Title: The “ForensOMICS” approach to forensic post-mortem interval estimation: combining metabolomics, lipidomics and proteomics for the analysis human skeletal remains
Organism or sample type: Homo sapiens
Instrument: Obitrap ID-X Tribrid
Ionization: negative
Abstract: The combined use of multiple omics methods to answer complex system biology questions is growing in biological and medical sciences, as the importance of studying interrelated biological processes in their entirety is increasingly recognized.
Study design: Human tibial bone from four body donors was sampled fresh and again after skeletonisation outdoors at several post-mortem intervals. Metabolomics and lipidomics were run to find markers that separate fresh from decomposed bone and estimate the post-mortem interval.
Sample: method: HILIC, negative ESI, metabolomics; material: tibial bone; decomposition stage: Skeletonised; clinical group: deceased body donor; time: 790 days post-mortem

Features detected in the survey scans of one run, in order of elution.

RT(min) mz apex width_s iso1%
1.56 1053.984 2.6e4 5 -
1.56 1083.491 2.6e4 4 -
1.57 371.192 7.0e4 5 -
1.57 996.477 4.8e4 4 -
1.57 357.126 4.2e4 4 -
1.57 1053.498 3.9e4 7 -
1.57 857.412 3.4e4 5 -
1.57 494.260 3.4e4 5 -
1.57 1027.481 3.3e4 4 -
1.57 358.160 2.8e4 4 -
1.57 771.369 2.8e4 4 -
1.57 355.074 2.6e4 4 -
1.58 387.137 8.7e4 5 -
1.58 393.017 3.7e4 5 -
1.58 974.981 3.6e4 5 -
1.58 426.147 3.5e4 4 -
1.59 415.168 1.1e5 4 -
1.59 370.074 1.1e5 7 -
1.59 364.966 9.0e4 6 -
1.59 551.318 8.7e4 14 -
1.59 561.345 7.7e4 8 -
1.59 637.326 7.4e4 14 -
1.59 517.239 7.1e4 8 -
1.59 414.165 4.9e4 7 -
1.59 528.251 4.9e4 4 -
1.59 894.442 4.6e4 3 -
1.59 861.407 4.2e4 4 -
1.59 426.964 4.2e4 3 -
1.59 370.993 4.0e4 5 -
1.59 990.460 3.9e4 5 -
1.59 785.364 3.8e4 3 -
1.60 389.095 1.1e5 5 -
1.60 415.197 1.0e5 9 -
1.60 487.305 8.9e4 8 -
1.60 902.438 8.1e4 2 -
1.60 442.178 7.1e4 3 -
1.60 415.110 6.5e4 4 -
1.60 579.161 6.0e4 7 -
1.60 1041.497 5.8e4 6 -
1.60 1069.492 5.8e4 7 -
